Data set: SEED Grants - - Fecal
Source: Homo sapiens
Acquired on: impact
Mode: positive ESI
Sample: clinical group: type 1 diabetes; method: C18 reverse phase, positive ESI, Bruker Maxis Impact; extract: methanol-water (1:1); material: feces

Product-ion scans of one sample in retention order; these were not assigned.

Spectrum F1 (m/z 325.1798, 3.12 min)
124.0778 (9), 126.0935 (6), 136.0781 (44), 164.0735 (100), 165.0762 (8), 182.0843 (16), 323.1507 (5)

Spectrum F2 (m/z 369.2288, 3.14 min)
126.0961 (3), 137.0470 (4), 164.0749 (3), 215.0271 (3), 226.0497 (5), 238.0418 (3), 256.0574 (3), 349.1750 (4), 351.1444 (3), 351.2198 (15), 367.0978 (2), 367.1776 (49), 367.2136 (27), 369.2299 (100)

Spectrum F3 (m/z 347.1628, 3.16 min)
102.0930 (6), 123.1181 (7), 125.0628 (7), 143.0966 (13), 145.0502 (9), 148.0771 (10), 159.0669 (7), 202.1105 (31), 204.0665 (80), 205.0692 (8), 216.1258 (13), 256.0525 (10), 345.1483 (48), 347.1624 (100)

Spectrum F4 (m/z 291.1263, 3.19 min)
125.0619 (15), 135.0798 (9), 136.0662 (15), 144.0821 (10), 153.0919 (11), 155.1094 (11), 160.9943 (15), 179.0036 (37), 197.0158 (66), 215.0263 (84), 243.0945 (11), 261.1037 (15), 275.1435 (15), 291.1257 (100)

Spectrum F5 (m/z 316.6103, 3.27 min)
98.9771 (11), 105.0349 (25), 132.0827 (14), 137.0624 (15), 149.0628 (100), 150.0669 (12), 159.0934 (28), 167.0741 (15), 187.0784 (15), 194.1069 (12), 195.1143 (10), 211.0909 (11), 249.1166 (21), 265.1473 (22)

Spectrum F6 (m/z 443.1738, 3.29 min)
159.0832 (5), 167.0753 (6), 181.0512 (6), 187.0787 (10), 189.0936 (7), 219.1023 (6), 231.1025 (5), 233.0804 (6), 249.1166 (71), 250.1194 (29), 251.1228 (20), 440.2425 (8), 441.2509 (27), 443.1743 (100)

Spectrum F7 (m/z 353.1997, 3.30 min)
120.0821 (7), 136.0811 (3), 161.1004 (3), 167.0729 (3), 180.1049 (3), 187.0786 (3), 229.0800 (3), 249.1176 (11), 333.1721 (5), 333.2407 (4), 335.1905 (4), 351.1843 (36), 351.2301 (5), 353.1997 (100)

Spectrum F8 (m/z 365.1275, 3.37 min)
129.0533 (2), 137.0620 (6), 149.1006 (2), 163.0794 (2), 167.0749 (3), 178.0908 (4), 181.0522 (2), 192.1071 (2), 242.1449 (4), 277.0744 (4), 302.1477 (3), 349.2107 (2), 363.1439 (2), 365.1270 (100)

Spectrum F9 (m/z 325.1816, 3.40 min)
126.0940 (5), 136.0784 (41), 164.0741 (100), 165.0775 (8), 182.0852 (18)

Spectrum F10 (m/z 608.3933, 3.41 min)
133.0892 (6), 164.0741 (5), 182.0851 (12), 256.0531 (4), 267.1617 (36), 268.1645 (4), 285.1356 (12), 347.1636 (100), 348.1667 (16), 349.1675 (4), 363.1352 (8), 365.1489 (7), 367.1788 (6), 381.1397 (29)

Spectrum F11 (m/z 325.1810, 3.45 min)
136.0786 (42), 137.0817 (4), 164.0742 (100), 165.0779 (9), 182.0851 (19)

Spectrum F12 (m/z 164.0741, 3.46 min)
77.0405 (11), 79.0556 (6), 91.0554 (14), 95.0523 (26), 103.0575 (6), 105.0455 (37), 105.0720 (9), 108.0802 (7), 118.0628 (5), 122.0646 (7), 136.0785 (100), 137.0793 (6), 141.0269 (8), 164.0755 (6)

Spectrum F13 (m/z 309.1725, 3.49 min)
124.0788 (5), 137.0487 (6), 245.0753 (5), 263.0854 (4), 289.1469 (8), 307.1575 (100), 309.1722 (55)

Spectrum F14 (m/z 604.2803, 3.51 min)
227.0637 (9), 245.0746 (30), 263.0853 (54), 264.0888 (5), 415.1712 (100), 416.1745 (20), 417.1752 (4), 433.1811 (4)

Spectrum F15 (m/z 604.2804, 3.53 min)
227.0638 (11), 245.0747 (35), 263.0854 (68), 264.0889 (7), 281.0960 (4), 415.1712 (100), 416.1750 (20), 417.1762 (5), 433.1817 (5)

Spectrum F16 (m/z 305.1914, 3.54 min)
120.0836 (6), 121.0910 (7), 126.0939 (5), 138.0941 (12), 180.1058 (100), 181.1090 (9), 210.1252 (4), 289.1472 (7)

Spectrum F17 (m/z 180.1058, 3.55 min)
91.0557 (7), 94.0644 (6), 95.0749 (4), 105.0751 (5), 106.0677 (24), 107.0746 (11), 120.0831 (100), 121.0912 (94), 132.0860 (9), 134.1004 (11), 138.0941 (13), 180.1039 (22)

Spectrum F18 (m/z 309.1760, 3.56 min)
83.0868 (4), 126.0943 (7), 166.0899 (9), 205.0536 (11), 289.1473 (7), 291.1695 (6), 307.1574 (100), 309.1731 (52)

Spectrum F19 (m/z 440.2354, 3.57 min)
107.0521 (22), 163.0800 (10), 167.0737 (100), 168.0774 (17), 180.1060 (17), 181.0909 (9), 193.0902 (17), 268.1032 (21), 288.1289 (45), 317.1543 (16), 437.2231 (34), 437.2567 (46), 438.2259 (18), 438.2628 (29)

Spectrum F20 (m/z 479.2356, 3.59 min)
107.0514 (100), 108.0549 (8), 133.0676 (26), 145.0676 (6), 147.0836 (16), 149.0635 (6), 161.0995 (8), 173.0629 (6), 180.1051 (5), 187.1160 (31), 188.1194 (4), 281.1584 (16), 479.2379 (6)

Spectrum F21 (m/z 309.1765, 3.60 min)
126.0929 (5), 289.1464 (9), 307.1577 (100), 309.1720 (24)

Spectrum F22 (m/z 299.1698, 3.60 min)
107.0517 (100), 123.0832 (15), 125.0622 (22), 133.0681 (16), 149.0987 (19), 191.1115 (20), 207.1435 (16), 209.1212 (45), 213.0861 (24), 231.0951 (65), 249.1064 (74), 249.1541 (19), 257.1330 (15), 297.1727 (27)

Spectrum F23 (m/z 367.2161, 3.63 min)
126.0944 (3), 137.0995 (2), 145.1055 (2), 180.1051 (2), 195.1048 (2), 251.1326 (4), 257.1116 (2), 347.1523 (3), 349.1668 (3), 349.2058 (14), 365.1695 (12), 365.2002 (45), 365.2503 (5), 367.2159 (100)

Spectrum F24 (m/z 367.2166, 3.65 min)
126.0938 (2), 137.0646 (2), 137.0988 (2), 144.0837 (2), 162.0582 (2), 165.0948 (2), 343.0912 (3), 348.2572 (2), 349.2050 (16), 349.2571 (2), 350.2111 (3), 351.2199 (2), 365.2003 (31), 367.2156 (100)

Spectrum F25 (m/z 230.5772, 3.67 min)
77.0402 (5), 95.0511 (9), 105.0362 (100), 106.0396 (11), 149.0632 (60), 150.0668 (7), 160.9945 (10), 179.0059 (21), 197.0166 (34), 215.0272 (41)

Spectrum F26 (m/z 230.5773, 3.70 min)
77.0409 (6), 95.0518 (10), 105.0363 (100), 106.0395 (9), 149.0633 (61), 150.0669 (8), 160.9952 (11), 179.0060 (22), 197.0168 (36), 215.0279 (45), 216.0315 (4)

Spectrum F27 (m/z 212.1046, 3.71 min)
77.0406 (7), 95.0513 (9), 105.0363 (100), 106.0396 (11), 149.0634 (51), 150.0670 (7)

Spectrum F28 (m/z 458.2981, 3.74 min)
167.0839 (6), 168.0806 (7), 180.1062 (30), 233.0818 (11), 331.1714 (35), 332.1716 (8), 370.2831 (6), 371.2880 (6), 396.2997 (9), 414.3080 (66), 415.3109 (17), 455.2656 (11), 456.2585 (11), 458.2986 (100)

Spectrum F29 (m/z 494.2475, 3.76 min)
151.0431 (25), 180.1066 (16), 223.0805 (11), 237.0979 (17), 267.1256 (13), 279.1443 (36), 297.1547 (41), 301.1022 (24), 394.3188 (51), 395.3228 (12), 412.3282 (100), 413.3325 (29), 459.2441 (11), 492.2834 (23)

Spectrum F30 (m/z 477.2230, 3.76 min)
99.0460 (42), 168.1058 (44), 171.1213 (33), 180.1059 (93), 182.0973 (31), 233.0843 (54), 237.0967 (41), 265.1458 (59), 267.1268 (100), 267.1607 (64), 279.1430 (81), 297.1553 (62), 417.2358 (31), 459.2505 (40)

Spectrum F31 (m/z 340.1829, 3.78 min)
83.0874 (22), 95.0885 (12), 105.0365 (14), 109.0682 (10), 126.0944 (100), 163.0779 (16), 194.1209 (13), 212.1329 (20), 213.1384 (11), 283.0911 (14), 301.1021 (40), 321.1720 (13), 338.2061 (25), 340.1876 (33)

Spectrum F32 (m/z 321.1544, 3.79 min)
134.0632 (20), 138.0948 (15), 148.0794 (89), 164.0747 (17), 166.0909 (54), 176.0744 (14), 190.0898 (53), 194.0862 (43), 216.1064 (59), 230.1235 (39), 257.1326 (20), 258.1183 (100), 301.1030 (22), 304.1246 (28)

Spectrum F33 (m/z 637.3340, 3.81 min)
343.1724 (39), 344.1797 (100), 345.1830 (24), 469.2660 (22), 470.2692 (8), 512.2486 (13), 513.2518 (5), 637.3337 (47)

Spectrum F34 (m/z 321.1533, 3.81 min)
136.0797 (12), 138.0580 (13), 138.0947 (15), 164.0756 (25), 166.0915 (14), 190.0913 (55), 202.1268 (12), 216.1066 (45), 230.1231 (53), 257.1335 (17), 258.1184 (100), 259.1208 (14), 304.1244 (22), 319.1561 (15)

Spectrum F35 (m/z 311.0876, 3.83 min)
92.0516 (22), 108.0471 (38), 127.0527 (4), 154.0651 (12), 155.0724 (9), 156.0154 (43), 156.0808 (100), 157.0838 (6), 173.0627 (10), 218.0284 (7), 230.0847 (5), 245.1087 (14), 311.0876 (18)

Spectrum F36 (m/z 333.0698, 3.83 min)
105.0361 (15), 107.0519 (8), 137.0626 (12), 149.0635 (49), 209.0744 (10), 214.1259 (7), 229.1383 (24), 243.1179 (15), 257.1347 (100), 258.1382 (9), 285.1290 (31), 303.1411 (8), 331.1571 (7), 333.0699 (11)

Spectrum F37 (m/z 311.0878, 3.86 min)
92.0517 (23), 108.0470 (41), 127.0536 (4), 154.0648 (12), 155.0725 (8), 156.0153 (42), 156.0807 (100), 157.0834 (6), 173.0623 (9), 218.0284 (8), 230.0851 (5), 245.1089 (13), 311.0876 (19)

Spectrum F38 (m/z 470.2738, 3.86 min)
110.0739 (6), 156.0810 (13), 166.0902 (13), 180.1057 (7), 182.0968 (14), 285.1658 (7), 343.1719 (8), 344.1805 (55), 345.1874 (100), 346.1907 (23), 467.2695 (10), 468.2656 (8), 468.3148 (9), 470.2740 (47)

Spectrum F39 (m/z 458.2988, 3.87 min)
180.1062 (6), 396.2978 (5), 414.3085 (100), 415.3117 (32), 416.3163 (5), 455.2753 (4), 458.2988 (59)

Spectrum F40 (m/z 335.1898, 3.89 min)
107.0514 (7), 148.0786 (3), 149.0620 (3), 150.0667 (3), 178.0686 (2), 181.0545 (2), 207.0372 (2), 207.1176 (2), 225.0508 (3), 243.1158 (2), 257.1326 (2), 285.1324 (1), 333.1751 (3), 335.1901 (100)

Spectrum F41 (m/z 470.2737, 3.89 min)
110.0738 (5), 126.0945 (5), 156.0809 (10), 166.0903 (9), 180.1065 (5), 344.1798 (16), 345.1882 (100), 346.1910 (23), 467.2700 (8), 468.2698 (5), 468.3143 (6), 470.2745 (61)

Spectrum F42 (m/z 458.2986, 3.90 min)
166.0357 (12), 168.1053 (9), 180.1061 (33), 207.0353 (9), 225.0497 (19), 233.0845 (12), 288.1795 (9), 330.1901 (21), 355.1246 (15), 414.3091 (100), 415.3108 (26), 455.2762 (24), 456.2813 (38), 458.2996 (54)

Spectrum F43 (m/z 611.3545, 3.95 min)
180.1062 (9), 301.1606 (11), 343.1727 (16), 344.1795 (35), 345.1834 (8), 359.1671 (7), 466.2426 (10), 468.2585 (100), 469.2618 (35), 470.2647 (7), 593.3441 (68), 594.3467 (29), 609.3362 (9), 611.3519 (15)

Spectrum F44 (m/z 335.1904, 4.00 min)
105.0367 (7), 109.0690 (5), 134.1008 (7), 135.0836 (5), 149.0641 (19), 150.0664 (12), 150.0957 (9), 152.1089 (8), 194.1219 (10), 210.1176 (9), 212.1326 (9), 333.1369 (6), 333.1761 (18), 335.1899 (100)

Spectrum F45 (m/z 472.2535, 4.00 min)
124.0786 (5), 168.0694 (6), 180.1068 (100), 181.1098 (13), 303.1770 (19), 304.1819 (5), 347.1675 (22), 348.1701 (5), 469.2843 (9), 470.2939 (6)

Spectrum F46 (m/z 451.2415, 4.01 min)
110.0739 (6), 126.0939 (4), 156.0799 (7), 180.1066 (13), 335.1569 (7), 430.3404 (11), 431.3474 (4), 433.2617 (10), 434.2618 (4), 435.2774 (5), 448.2568 (4), 449.2270 (40), 449.2553 (34), 451.2416 (100)

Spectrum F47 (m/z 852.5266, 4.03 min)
593.3446 (1), 852.5273 (100)

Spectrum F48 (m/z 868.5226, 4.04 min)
180.1075 (3), 343.1734 (7), 344.1807 (5), 346.2666 (6), 468.2600 (4), 469.2667 (4), 591.3303 (11), 592.3329 (4), 593.3459 (50), 594.3481 (14), 595.3518 (3), 868.5214 (100)

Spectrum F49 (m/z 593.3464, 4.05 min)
343.1739 (71), 344.1812 (100), 345.1870 (43), 346.1904 (6), 468.2600 (22), 469.2667 (24), 470.2754 (56), 471.2786 (13), 591.3308 (5), 593.3466 (47)

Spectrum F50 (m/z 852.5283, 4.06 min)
180.1065 (2), 205.0906 (2), 265.1151 (1), 346.2688 (2), 433.2256 (1), 435.2458 (2), 469.2699 (2), 593.3462 (8), 594.3528 (3), 595.3613 (3), 617.3436 (2), 631.2959 (2), 633.3069 (1), 852.5287 (100)

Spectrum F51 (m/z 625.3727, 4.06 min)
180.1067 (8), 301.1627 (6), 343.1753 (9), 344.1821 (17), 466.2440 (7), 468.2600 (45), 469.2634 (16), 477.9984 (5), 540.0184 (14), 593.3463 (39), 594.3494 (16), 595.3573 (6), 622.0422 (100), 623.0464 (25)

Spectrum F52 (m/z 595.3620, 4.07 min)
166.0907 (4), 343.1739 (21), 344.1813 (46), 345.1891 (55), 346.1924 (14), 468.2602 (8), 469.2672 (10), 470.2763 (100), 471.2794 (37), 472.2818 (5), 593.3467 (18), 595.3627 (68)

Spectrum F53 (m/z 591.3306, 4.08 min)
343.1740 (29), 344.1814 (48), 345.1890 (52), 346.1919 (5), 468.2602 (9), 469.2672 (10), 470.2761 (100), 471.2793 (11)

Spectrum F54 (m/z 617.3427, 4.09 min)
148.0776 (13), 190.0892 (19), 202.0897 (28), 315.1773 (23), 327.1763 (18), 367.1712 (17), 470.2784 (9), 491.2487 (8), 492.2579 (65), 493.2616 (22), 595.3619 (10), 615.2548 (12), 615.3290 (20), 617.3451 (100)

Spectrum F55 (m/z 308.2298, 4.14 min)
122.0633 (4), 136.0794 (6), 179.1352 (10), 192.1441 (3), 262.2230 (12), 290.2185 (69), 291.2221 (11), 308.2295 (100)

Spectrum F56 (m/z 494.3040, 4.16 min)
396.3355 (52), 397.3387 (17), 414.3463 (100), 415.3499 (32), 416.3528 (4), 494.3041 (22)

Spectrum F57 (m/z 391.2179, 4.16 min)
125.0994 (4), 180.1073 (8), 235.1012 (5), 373.2057 (7), 388.2916 (9), 389.1743 (4), 389.2047 (12), 389.2602 (100), 391.2175 (47)

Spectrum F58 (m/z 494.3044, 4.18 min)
396.3354 (54), 397.3390 (17), 414.3463 (100), 415.3499 (33), 416.3536 (5), 494.3045 (18)

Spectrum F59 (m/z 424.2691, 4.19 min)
126.0943 (8), 132.0849 (9), 218.1231 (26), 219.1268 (4), 226.1510 (4), 239.1601 (9), 247.0921 (5), 282.1560 (8), 298.1751 (29), 299.1825 (100), 300.1868 (19), 301.1951 (4), 424.2696 (40)

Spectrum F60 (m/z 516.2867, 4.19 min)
126.0947 (1), 180.1063 (3), 388.2938 (7), 389.1256 (11), 390.1299 (3), 396.3350 (24), 397.3383 (8), 398.3435 (1), 429.3198 (1), 502.3264 (1), 514.2144 (2), 516.2866 (100)
